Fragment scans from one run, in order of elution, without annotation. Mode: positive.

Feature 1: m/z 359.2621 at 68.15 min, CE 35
247.2696 <458>;
251.3003 <1159>;
265.2294 <612>;
310.1800 <623>;
315.0986 <460>;
323.3397 <2084>;
341.2168 <9999>

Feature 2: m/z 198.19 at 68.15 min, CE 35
69.0647 <3203>;
82.9092 <9999>;
95.0295 <4870>;
97.0418 <5175>;
106.9761 <7597>;
113.9703 <3315>;
120.9130 <5468>;
128.1144 <3342>;
156.1303 <2822>;
180.1040 <3408>

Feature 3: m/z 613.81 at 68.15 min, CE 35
295.1289 <3769>;
367.0228 <5532>;
385.3349 <4345>;
468.3874 <5737>;
485.0818 <4033>;
501.2971 <4077>;
527.9044 <5522>;
569.7578 <7065>;
594.4945 <6952>;
595.8226 <9999>

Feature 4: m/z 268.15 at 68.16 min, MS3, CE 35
212.0260 <9999>;
252.1623 <660>

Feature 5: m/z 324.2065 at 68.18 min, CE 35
268.1658 <9999>

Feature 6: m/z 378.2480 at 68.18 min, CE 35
132.9142 <1726>;
169.1256 <1311>;
215.2398 <1423>;
289.1277 <1429>;
291.2324 <2018>;
342.0174 <3054>;
342.9143 <1705>;
354.9031 <2597>;
360.0952 <9999>;
361.1342 <2127>

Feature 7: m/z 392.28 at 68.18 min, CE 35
148.9742 <9355>;
149.9075 <6503>;
166.8516 <4589>;
235.2203 <2481>;
279.1948 <2524>;
333.1912 <4929>;
343.0048 <9999>;
360.9893 <2788>;
374.3537 <8564>;
375.1103 <5380>

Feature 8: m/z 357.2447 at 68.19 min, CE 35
221.1853 <477>;
283.3436 <966>;
303.1207 <382>;
308.2686 <335>;
310.1678 <321>;
321.3062 <819>;
339.2673 <9999>;
348.0542 <1435>

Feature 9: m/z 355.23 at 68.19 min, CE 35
243.2010 <546>;
261.3154 <682>;
313.9026 <2248>;
337.2938 <9999>

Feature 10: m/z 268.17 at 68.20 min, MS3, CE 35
212.1388 <9999>

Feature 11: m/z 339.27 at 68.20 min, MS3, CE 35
133.1091 <327>;
177.3709 <314>;
207.4371 <451>;
215.1897 <557>;
217.1326 <334>;
255.2116 <338>;
296.7641 <720>;
303.4392 <362>;
311.4181 <454>;
321.2939 <9999>

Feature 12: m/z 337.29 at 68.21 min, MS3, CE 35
131.1489 <2595>;
145.1472 <1443>;
209.3227 <791>;
243.2669 <1120>;
261.4145 <1445>;
265.2161 <1327>;
295.1473 <1860>;
301.2889 <1127>;
309.4012 <659>;
319.2762 <9999>

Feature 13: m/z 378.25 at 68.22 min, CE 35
150.9694 <3208>;
160.9190 <2007>;
165.1092 <3466>;
175.1696 <1987>;
181.0040 <2160>;
233.0978 <3540>;
263.2925 <2005>;
342.8739 <8407>;
360.1729 <9999>;
360.9656 <5546>

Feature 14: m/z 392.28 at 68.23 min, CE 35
145.0502 <4497>;
149.0201 <8788>;
150.0184 <5429>;
151.0854 <5639>;
279.2036 <5112>;
280.0394 <9999>;
341.0493 <5810>;
342.6816 <6210>;
357.1750 <5537>;
374.2707 <7958>

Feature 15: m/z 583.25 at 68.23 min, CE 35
297.2434 <9999>;
299.2778 <1058>;
510.4366 <496>;
523.3290 <327>;
524.4006 <365>;
539.5241 <510>;
564.5817 <330>;
565.4758 <3625>;
566.3983 <505>

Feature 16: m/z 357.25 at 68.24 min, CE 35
245.2632 <572>;
321.3266 <931>;
339.2425 <9999>

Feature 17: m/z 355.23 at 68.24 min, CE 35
225.1480 <395>;
295.2631 <369>;
313.9243 <3254>;
319.0867 <644>;
337.2991 <9999>;
346.7134 <577>

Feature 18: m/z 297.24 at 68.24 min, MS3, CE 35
237.2996 <1684>;
238.2146 <955>;
252.0640 <609>;
269.0876 <9999>;
270.6217 <711>

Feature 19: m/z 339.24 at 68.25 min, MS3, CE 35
173.1128 <378>;
174.9723 <566>;
185.1178 <473>;
189.2207 <462>;
303.1833 <591>;
321.2278 <9999>

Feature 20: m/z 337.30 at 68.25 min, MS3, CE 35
163.0746 <524>;
167.0567 <586>;
194.9540 <666>;
198.8508 <556>;
207.1057 <613>;
213.0361 <863>;
241.3387 <562>;
243.3519 <908>;
295.2468 <1152>;
319.3290 <9999>

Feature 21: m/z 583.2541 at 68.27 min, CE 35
209.0201 <315>;
269.1989 <607>;
297.2172 <9999>;
299.1832 <1151>;
341.3959 <449>;
510.3442 <707>;
539.3578 <956>;
565.3738 <4304>;
566.4081 <1328>

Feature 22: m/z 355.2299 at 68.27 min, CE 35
156.9920 <342>;
158.1565 <527>;
187.1221 <572>;
243.1206 <803>;
313.9124 <951>;
316.3500 <452>;
319.3279 <385>;
331.6824 <461>;
337.3433 <9999>

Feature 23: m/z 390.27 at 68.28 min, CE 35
225.1919 <687>;
289.7497 <594>;
290.8952 <440>;
312.9941 <677>;
323.3885 <634>;
326.8006 <519>;
341.2120 <9999>;
355.0606 <7865>;
358.7616 <1366>;
373.3364 <548>

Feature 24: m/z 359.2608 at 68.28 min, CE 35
240.9248 <331>;
251.1344 <982>;
293.0942 <394>;
310.2739 <406>;
323.3232 <2230>;
341.3223 <9999>

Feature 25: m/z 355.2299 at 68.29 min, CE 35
321.2132 <624>;
339.2549 <9999>

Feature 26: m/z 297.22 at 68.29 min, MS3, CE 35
191.0582 <348>;
209.2867 <2208>;
237.0854 <4108>;
238.0802 <899>;
239.1209 <567>;
251.1255 <1915>;
255.0892 <424>;
267.1674 <388>;
269.1343 <9999>;
279.1807 <1045>

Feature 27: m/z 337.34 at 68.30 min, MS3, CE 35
117.0207 <530>;
130.9676 <568>;
146.8327 <881>;
167.1114 <1507>;
181.1229 <1065>;
201.1884 <1285>;
261.3214 <1235>;
301.2715 <1988>;
309.2637 <3503>;
319.4793 <9999>

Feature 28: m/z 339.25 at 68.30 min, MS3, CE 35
161.4210 <446>;
175.0982 <462>;
199.0721 <356>;
217.1867 <417>;
241.1801 <512>;
245.3307 <613>;
269.1497 <594>;
295.2917 <397>;
303.4235 <930>;
321.3683 <9999>

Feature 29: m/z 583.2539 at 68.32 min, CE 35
269.3213 <770>;
297.1974 <9999>;
298.3016 <2783>;
299.2686 <692>;
300.1444 <527>;
524.3981 <431>;
539.4604 <751>;
547.3413 <528>;
565.4853 <1710>;
566.4495 <1933>

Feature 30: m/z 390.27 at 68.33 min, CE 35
120.9879 <849>;
235.2560 <2220>;
323.0764 <1852>;
337.1615 <1319>;
339.3011 <331>;
341.1944 <9999>;
354.9192 <2939>;
356.2770 <851>;
358.7336 <1474>;
373.1337 <1852>

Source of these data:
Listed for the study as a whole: food metagenome, blank sample
MS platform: LTQ-FT (Thermo Fisher Scientific)
Run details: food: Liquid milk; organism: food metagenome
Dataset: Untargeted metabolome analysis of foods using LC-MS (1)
